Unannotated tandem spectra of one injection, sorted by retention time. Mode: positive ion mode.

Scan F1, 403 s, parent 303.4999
[95.0849,39.5], [171.0268,33.0], [175.2227,43.1], [193.1936,32.1], [204.9772,33.0], [205.0399,33.9], [209.1856,42.2], [211.2103,33.9], [229.2181,47.7], [265.1838,33.0], [266.2410,35.8], [285.2398,44.9], [286.2422,100.0], [301.1389,33.9]

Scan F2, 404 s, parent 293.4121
[142.1217,16.7], [159.1154,18.1], [160.1328,100.0], [160.1563,28.8], [160.9172,24.2], [166.0809,18.6], [170.9905,33.5], [213.0766,15.3], [223.1804,20.0], [236.9876,12.6], [248.8939,19.5], [255.2170,11.6], [273.2135,30.2], [291.2252,22.8]

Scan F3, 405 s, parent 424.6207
[121.1004,57.6], [185.0720,72.7], [195.9391,63.6], [203.9077,95.5], [215.1928,60.6], [248.1911,100.0], [288.9344,72.7], [290.9771,65.2], [299.1959,63.6], [340.7166,66.7], [355.0199,80.3], [365.0951,65.2], [402.2520,80.3], [413.2914,75.8]

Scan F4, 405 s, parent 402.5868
[217.0822,79.6], [239.0992,79.6], [270.2061,77.8], [272.7399,77.8], [280.1424,75.9], [283.2548,68.5], [284.2597,77.8], [302.2041,87.0], [307.1559,75.9], [307.9584,94.5], [331.1670,98.1], [361.2016,100.0], [367.2155,74.1], [400.2117,77.8]

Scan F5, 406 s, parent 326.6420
[120.9931,67.8], [148.9636,69.5], [186.2240,96.6], [187.1156,57.6], [202.9826,91.5], [266.1663,49.1], [272.9174,59.3], [275.2525,57.6], [278.9450,100.0], [285.2803,62.7], [286.2792,49.1], [286.9662,69.5], [289.1508,98.3], [324.0768,59.3]

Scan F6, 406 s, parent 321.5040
[156.0584,68.4], [227.1925,59.6], [251.8401,80.7], [259.0545,70.2], [261.9862,40.4], [263.7117,100.0], [270.2388,42.1], [271.2143,98.2], [281.2175,73.7], [288.1571,61.4], [299.1443,33.3], [300.2912,68.4], [319.1214,91.2], [319.2191,61.4]

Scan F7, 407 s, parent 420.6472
[110.0694,100.0], [215.1052,54.4], [229.0404,57.4], [233.1321,72.1], [239.1453,76.5], [255.8687,57.4], [301.0984,60.3], [351.1881,64.7], [353.1668,64.7], [361.8900,52.9], [383.1797,76.5], [387.7496,61.8], [397.2125,58.8], [418.2688,60.3]

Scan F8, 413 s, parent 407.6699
[135.0011,44.2], [136.9218,33.7], [175.1097,76.8], [179.1181,32.6], [199.0090,32.6], [228.9173,49.5], [239.1493,100.0], [240.1528,43.2], [321.2114,31.6], [344.0006,42.1], [373.2220,45.3], [373.2565,42.1], [375.2193,47.4], [405.2748,34.7]

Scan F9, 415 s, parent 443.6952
[199.1462,91.1], [323.3001,82.1], [328.9875,87.5], [351.2030,83.9], [351.6916,100.0], [382.0784,89.2], [383.1836,87.5], [384.2085,78.6], [401.1515,78.6], [418.7612,87.5], [420.2362,89.2], [438.2556,75.0], [441.7610,80.3], [441.9282,73.2]

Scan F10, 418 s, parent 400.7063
[158.0454,31.6], [171.1307,27.1], [200.0145,38.1], [263.1530,38.1], [270.2518,27.7], [305.1195,27.1], [311.2940,100.0], [330.7108,38.7], [337.2185,36.1], [340.2686,34.8], [363.7163,36.1], [379.7176,29.0], [383.1679,33.5], [383.3276,27.7]

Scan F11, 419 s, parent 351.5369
[95.1295,95.7], [129.0715,72.9], [155.0808,64.3], [160.1347,61.4], [185.2237,78.5], [229.9084,50.0], [257.9606,65.7], [295.2722,62.8], [296.2918,64.3], [313.2860,44.3], [331.2971,67.1], [349.1407,61.4], [349.1800,100.0], [349.2634,62.8]

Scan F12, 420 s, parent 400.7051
[102.0640,33.1], [230.1467,27.1], [278.7357,41.7], [284.0921,31.1], [311.2902,100.0], [312.2967,56.3], [320.1921,38.4], [339.2779,33.1], [340.2504,48.3], [340.2775,34.4], [361.2206,64.9], [379.2025,36.4], [399.1419,28.5], [399.1697,30.5]

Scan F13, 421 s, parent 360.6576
[77.0123,69.0], [91.0613,66.2], [119.0882,64.8], [135.0010,66.2], [191.0357,71.8], [216.1834,69.0], [226.9467,62.0], [251.0863,56.3], [268.2943,100.0], [277.1042,60.6], [298.9450,54.9], [317.0424,64.8], [318.2018,71.8], [341.3035,64.8]

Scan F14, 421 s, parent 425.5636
[144.0851,95.6], [227.0877,76.1], [237.2664,91.3], [255.0645,89.1], [284.1359,84.8], [288.9231,91.3], [294.2852,78.2], [324.3228,93.5], [334.1426,100.0], [341.2715,91.3], [359.2158,73.9], [365.2056,76.1], [384.8447,78.2], [395.3989,73.9]

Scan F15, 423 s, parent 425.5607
[185.0911,65.5], [220.9362,46.4], [279.1646,56.0], [288.9245,100.0], [295.1972,51.2], [318.2090,56.0], [324.3279,65.5], [358.7032,56.0], [381.1849,46.4], [387.1704,52.4], [390.2534,53.6], [409.3417,47.6], [423.1577,52.4], [423.2732,69.0]

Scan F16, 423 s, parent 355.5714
[99.0617,45.9], [105.0664,56.5], [241.1896,62.4], [244.0125,51.8], [264.9637,44.7], [279.9496,60.0], [295.2783,62.4], [307.1772,60.0], [313.2914,57.7], [314.2830,52.9], [323.2504,48.2], [331.2988,100.0], [332.2942,47.1], [337.2555,58.9]

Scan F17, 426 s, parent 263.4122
[222.8535,24.7], [222.8980,28.8], [261.1320,100.0], [261.1658,32.9]

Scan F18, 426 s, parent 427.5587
[151.0986,64.8], [177.0713,60.8], [187.0942,60.8], [309.2808,67.6], [311.2930,100.0], [322.6573,75.6], [329.6887,68.9], [334.8853,56.7], [361.2175,62.2], [396.4168,56.7], [405.1830,73.0], [424.8050,55.4], [425.7486,60.8], [425.7815,62.2]

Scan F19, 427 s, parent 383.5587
[107.0736,100.0], [109.1013,44.4], [197.2254,44.4], [242.0465,41.4], [267.2715,34.4], [292.0817,36.4], [295.2694,39.4], [303.2938,68.7], [314.0250,40.4], [340.1521,49.5], [350.3506,37.4], [364.2791,39.4], [381.2787,40.4], [381.3867,50.5]

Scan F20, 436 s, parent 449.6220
[129.0624,25.3], [196.8004,21.7], [199.0788,21.1], [211.0715,20.6], [243.9438,24.2], [314.9944,27.3], [341.2382,35.1], [351.1992,24.7], [356.1453,21.1], [369.2964,100.0], [370.3001,30.4], [371.3082,28.3], [411.0739,27.3], [438.2514,22.7]

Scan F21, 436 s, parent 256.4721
[141.0705,82.6], [184.1476,63.4], [192.9707,84.6], [194.0804,100.0], [197.1259,75.0], [241.9159,65.4], [250.2325,40.4]

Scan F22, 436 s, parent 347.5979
[154.1037,78.6], [201.1444,100.0], [205.0769,55.4], [236.9445,67.9], [242.8513,33.9], [304.9459,92.9], [307.2675,67.9], [330.8629,33.9], [334.3059,30.3]

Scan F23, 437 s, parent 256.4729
[111.9221,100.0], [191.9907,22.7], [212.1218,54.5], [215.8789,93.2], [219.2152,75.0], [221.8979,34.1], [254.1720,50.0], [254.8512,38.6]

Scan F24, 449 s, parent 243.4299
[103.0752,85.7], [135.0029,76.8], [144.0943,73.2], [145.0990,78.6], [170.0885,67.9], [203.1439,100.0], [231.0919,92.9]

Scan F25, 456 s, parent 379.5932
[121.0780,27.3], [166.9787,100.0], [195.0982,83.7], [278.0873,70.9], [280.0981,50.9], [290.0673,50.9], [296.2427,81.8], [313.1030,10.9], [314.9933,50.9], [333.1635,60.0], [352.0672,10.9], [377.3089,38.2]

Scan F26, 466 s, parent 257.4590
[135.1204,100.0], [184.0792,9.1], [187.0629,63.7], [197.1010,41.8], [198.9319,27.3], [214.8008,54.6], [219.0965,74.5], [221.9770,52.7], [240.0988,78.2], [255.1837,67.3]

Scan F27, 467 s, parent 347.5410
[135.1365,21.2], [149.9478,50.0], [150.0623,100.0], [179.0849,53.0], [233.1217,80.3], [269.1200,81.8], [279.0166,65.2], [285.9680,45.4], [301.2107,68.2], [316.1555,60.6], [345.1097,63.6], [345.1453,75.7], [345.2169,63.6], [345.7568,51.5]

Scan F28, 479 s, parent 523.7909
[239.1105,19.5], [257.1230,19.5], [270.2475,20.5], [387.0863,18.1], [441.3412,17.6], [496.3347,22.4], [499.3085,19.5], [499.9757,27.2], [505.3281,17.6], [510.0392,31.9], [516.2809,21.0], [517.4252,20.5], [521.3472,100.0], [522.2696,17.6]

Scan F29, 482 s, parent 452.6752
[135.0003,45.1], [276.1531,44.2], [301.2194,44.2], [315.0037,35.1], [315.2191,36.9], [331.2452,36.9], [380.2862,36.9], [381.3072,49.5], [382.2971,100.0], [407.2332,39.6], [412.3397,37.8], [437.3754,36.0], [441.8302,38.7], [450.3226,42.3]

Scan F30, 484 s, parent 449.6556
[134.0889,10.6], [135.0060,18.9], [236.9223,10.6], [239.1507,13.4], [315.0095,16.5], [332.3327,16.1], [353.3003,10.6], [363.0782,12.4], [377.0348,10.9], [381.2962,100.0], [382.2936,29.2], [408.2822,13.7], [447.1070,11.2], [447.2163,11.5]

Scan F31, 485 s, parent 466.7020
[87.0393,100.0], [108.8598,58.4], [125.0571,56.9], [312.3121,55.4], [351.1943,73.9], [371.2740,83.1], [382.3338,80.0], [424.9420,75.4], [429.1807,58.4], [431.2934,72.3], [447.0984,75.4], [454.3588,61.5], [463.8046,78.5], [464.2631,56.9]

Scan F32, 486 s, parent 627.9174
[241.7603,72.3], [259.1655,61.4], [270.9838,72.3], [361.2794,67.4], [463.1746,67.4], [472.4343,74.7], [583.3823,60.2], [584.0168,66.2], [589.6892,77.1], [597.8868,72.3], [612.4512,65.0], [613.4510,100.0], [626.1255,63.8], [626.4088,71.1]

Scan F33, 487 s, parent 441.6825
[111.0794,56.1], [178.2023,71.2], [200.9687,58.9], [226.9577,52.0], [247.0161,69.8], [324.2295,54.8], [343.2905,56.1], [373.2774,49.3], [381.2917,100.0], [394.7563,60.3], [399.2395,60.3], [439.3189,91.8], [439.3873,65.7], [439.5332,57.5]

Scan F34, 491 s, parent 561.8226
[121.1021,41.8], [135.0003,41.8], [202.9903,55.0], [226.9937,49.4], [227.1765,50.6], [240.8826,42.8], [270.9839,56.0], [380.9384,42.8], [471.9761,52.8], [493.3564,49.4], [494.9971,53.8], [525.8173,46.2], [526.3649,45.0], [559.3808,100.0]

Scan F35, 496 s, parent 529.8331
[177.1178,68.7], [212.1269,85.9], [228.1971,73.4], [309.9887,71.9], [313.2654,65.6], [349.2357,100.0], [410.1570,76.5], [416.9456,75.0], [462.7807,65.6], [481.3577,67.1], [490.8753,62.5], [495.3432,73.4], [527.3628,79.6], [527.4593,62.5]

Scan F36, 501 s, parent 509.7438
[107.0861,39.2], [157.0486,34.6], [195.1316,33.8], [223.1407,40.8], [266.1458,33.8], [422.7998,35.4], [438.3456,34.6], [444.8674,30.8], [473.3217,32.3], [486.3074,39.2], [487.1369,35.4], [502.0110,33.1], [506.3932,31.5], [507.3248,100.0]

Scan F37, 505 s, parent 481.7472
[130.9649,95.8], [172.9906,64.6], [214.9816,58.3], [227.1913,83.3], [234.8320,72.9], [344.9177,68.7], [359.1911,95.8], [410.4187,77.0], [421.2135,97.9], [434.3970,89.5], [444.2712,93.7], [479.2167,81.2], [479.3692,66.7], [479.9486,100.0]

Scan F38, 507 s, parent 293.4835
[86.0454,7.4], [98.0973,9.8], [122.1068,4.2], [158.9623,19.9], [160.1318,100.0], [160.2054,4.2], [161.1344,16.5], [175.0508,3.7], [225.0793,11.3], [254.0759,8.4], [273.2201,15.7], [273.2415,17.4], [290.9724,7.9], [291.2236,10.6]

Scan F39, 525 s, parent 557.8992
[162.0487,33.1], [184.8978,30.5], [193.8107,36.4], [216.9139,31.8], [288.9226,31.1], [293.9047,31.1], [294.9356,31.8], [331.2086,30.5], [423.9329,29.1], [469.3600,29.1], [499.4058,29.1], [554.3831,98.0], [554.8771,100.0], [555.4136,31.1]

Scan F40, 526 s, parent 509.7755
[90.9746,31.3], [226.9484,33.6], [256.9600,32.1], [257.1928,47.3], [310.7945,33.6], [424.0885,31.3], [425.1462,35.1], [442.0847,34.4], [442.8673,53.4], [471.8026,33.6], [507.3306,100.0], [507.3957,38.9], [507.7877,37.4], [508.2496,33.6]

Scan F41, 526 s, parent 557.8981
[76.9943,39.3], [131.0696,32.6], [135.0028,34.8], [328.2139,37.0], [335.2647,33.3], [389.0805,41.5], [437.9117,34.8], [531.3600,43.0], [553.8812,35.6], [554.1481,49.6], [554.3889,83.7], [554.8848,100.0], [555.3007,34.8], [555.3950,32.6]

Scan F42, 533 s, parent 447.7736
[113.1342,65.2], [117.0910,42.2], [127.1474,26.7], [135.0004,25.1], [141.1661,47.0], [195.1207,24.6], [197.2224,72.2], [213.2167,25.1], [226.9498,32.1], [255.2676,64.7], [312.1223,27.3], [313.3064,100.0], [314.3127,26.2], [314.3488,24.6]

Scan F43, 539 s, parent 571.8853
[115.1102,47.1], [214.1577,32.0], [243.1731,31.4], [272.1958,30.8], [301.2168,49.4], [330.2358,30.2], [349.1837,47.7], [538.3788,84.9], [538.8782,45.4], [557.7420,35.5], [568.3776,32.0], [569.3113,100.0], [569.9343,37.8], [570.3151,59.3]

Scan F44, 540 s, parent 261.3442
[82.9894,35.5], [94.8673,25.8], [95.0884,51.6], [100.9272,7.5], [130.0832,57.0], [169.0907,38.7], [173.0980,48.4], [175.8941,36.6], [177.1946,60.2], [185.1146,30.1], [212.9535,21.5], [259.0740,100.0]

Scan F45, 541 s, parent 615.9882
[223.1436,67.1], [441.2993,52.9], [482.8911,56.5], [550.2172,58.8], [581.8937,65.9], [582.4026,73.0], [582.8987,100.0], [582.9603,56.5], [586.3653,74.1], [612.4728,57.7], [612.9239,52.9], [613.3477,56.5], [614.3038,51.8], [614.3481,65.9]

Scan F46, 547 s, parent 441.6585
[226.9519,86.8], [260.1691,79.3], [260.8916,100.0], [270.9742,62.3], [289.0518,11.3], [305.1846,64.2], [307.1584,66.1], [376.1236,60.4], [406.2121,79.3], [439.1959,75.5], [439.3168,58.5]

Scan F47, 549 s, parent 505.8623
[97.1162,23.0], [123.9466,21.5], [127.1459,29.2], [175.1319,32.1], [197.2248,38.7], [233.1738,25.9], [255.2668,100.0], [313.3081,36.1], [314.3098,28.1], [315.3190,30.3], [349.2157,22.6], [447.3487,23.4], [503.3045,19.7], [503.3333,23.0]

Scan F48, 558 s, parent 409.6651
[135.0504,93.6], [191.1382,93.6], [204.0643,29.8], [227.0351,95.7], [252.9588,100.0], [254.2866,97.9], [339.8044,12.8], [342.0455,66.0], [343.2519,68.1], [345.1474,76.6], [365.0138,36.2], [367.7293,70.2], [371.2941,80.8], [407.4860,25.5]

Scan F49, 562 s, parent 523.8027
[241.1608,45.9], [253.0372,41.3], [325.8474,53.2], [385.9601,40.3], [387.8737,47.7], [456.8329,50.4], [479.3918,44.0], [491.8290,46.8], [505.4090,46.8], [509.4916,42.2], [513.3775,44.0], [520.8343,46.8], [521.3791,64.2], [522.2465,100.0]

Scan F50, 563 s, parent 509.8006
[161.0806,81.3], [257.2317,85.4], [271.2036,91.7], [275.1229,95.9], [290.1623,75.0], [294.9431,87.5], [332.9568,77.1], [373.2350,81.3], [440.2639,95.9], [469.3328,91.7], [484.2740,95.9], [507.3229,73.0], [507.8147,100.0], [508.2351,73.0]

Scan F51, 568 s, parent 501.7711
[130.0851,10.7], [165.0122,9.7], [226.9493,100.0], [227.9515,11.4], [232.8966,10.7], [271.0715,11.7], [305.1661,14.6], [355.2386,10.7], [362.9225,20.7], [362.9752,10.2], [427.2072,10.2], [430.9153,20.7], [499.2805,13.1], [499.3753,24.3]

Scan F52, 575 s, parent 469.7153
[171.0260,62.5], [200.9489,60.7], [265.9626,83.9], [268.9670,69.6], [281.2978,78.6], [315.2933,69.6], [329.1719,55.4], [336.8447,100.0], [347.7465,41.1], [354.8497,51.8], [364.2273,76.8], [381.1477,75.0], [467.2618,62.5], [467.3757,73.2]

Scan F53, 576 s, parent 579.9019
[164.9156,86.3], [210.9290,82.4], [225.8321,76.5], [226.9547,100.0], [267.0812,88.2], [275.9283,74.5], [365.1543,78.4], [379.9178,74.5], [380.8140,88.2], [411.9479,92.2], [439.9713,94.1], [544.2881,76.5], [577.3554,92.2], [578.3430,82.4]

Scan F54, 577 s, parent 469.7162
[80.0973,35.4], [200.9490,27.6], [226.9496,100.0], [265.9673,30.7], [266.1133,22.0], [268.9605,26.0], [303.0612,28.3], [317.0125,34.6], [333.9410,20.5], [377.0963,41.7], [385.1825,26.8], [402.9130,30.7], [467.2726,25.2], [467.3607,47.2]

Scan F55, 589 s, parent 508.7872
[160.9186,70.1], [186.9648,67.2], [307.9670,53.7], [331.1505,88.0], [357.0411,61.2], [371.7831,65.7], [437.8907,91.1], [442.8671,49.2], [447.9559,79.1], [506.2130,49.2], [506.3025,56.7], [507.1220,52.2], [507.2119,100.0], [507.2723,55.2]

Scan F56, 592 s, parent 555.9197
[162.0513,95.1], [197.9958,72.5], [206.9118,67.7], [218.9258,70.9], [226.9545,79.0], [282.9617,72.5], [286.9615,70.9], [352.8905,70.9], [402.9406,74.2], [535.1229,100.0], [552.5012,70.9], [553.3900,79.0], [553.4219,75.8], [554.3685,80.6]

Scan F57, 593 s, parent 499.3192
[158.9631,57.7], [159.9611,10.4], [226.9499,50.6], [315.0032,10.9], [362.9263,100.0], [363.9248,16.9], [430.9119,39.7], [431.9165,10.7], [458.9512,12.5], [463.2852,14.3], [496.3165,11.2], [497.2340,11.4], [497.3355,12.7], [497.3908,22.3]

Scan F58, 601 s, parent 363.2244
[80.9687,17.7], [100.8874,11.5], [129.9904,31.5], [154.9962,33.1], [158.9649,78.5], [226.9489,100.0], [249.1819,30.8], [250.0840,32.3], [333.1349,30.0], [361.0872,47.7]

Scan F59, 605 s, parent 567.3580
[90.9936,20.9], [226.9499,100.0], [226.9802,25.2], [294.9376,39.1], [294.9700,16.3], [319.7706,15.9], [356.1174,14.7], [362.9262,75.2], [384.9207,14.7], [430.9102,32.9], [434.8824,16.7], [539.9476,14.3], [551.7720,22.9], [565.2181,14.0]

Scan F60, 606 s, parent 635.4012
[158.9663,19.3], [189.1034,17.7], [190.2130,25.7], [226.9501,86.0], [362.9213,100.0], [363.9263,26.4], [430.9095,72.5], [431.9170,23.8], [498.9114,21.5], [566.8896,18.1], [586.4410,17.4], [632.4476,28.7], [632.9447,51.3], [633.4517,38.5]

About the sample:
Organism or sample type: Homo sapiens
Mass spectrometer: maXis
Study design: Skin swabs from many body sites of two healthy volunteers were analysed by LC-MS/MS to map the molecular composition of the skin surface in 3D. Beauty products used by the subjects and blanks are also included.
Preparation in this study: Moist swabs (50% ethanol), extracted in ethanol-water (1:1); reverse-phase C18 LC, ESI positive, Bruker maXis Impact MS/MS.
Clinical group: healthy
Material: skin swab
Extract: ethanol-water (1:1)
Method: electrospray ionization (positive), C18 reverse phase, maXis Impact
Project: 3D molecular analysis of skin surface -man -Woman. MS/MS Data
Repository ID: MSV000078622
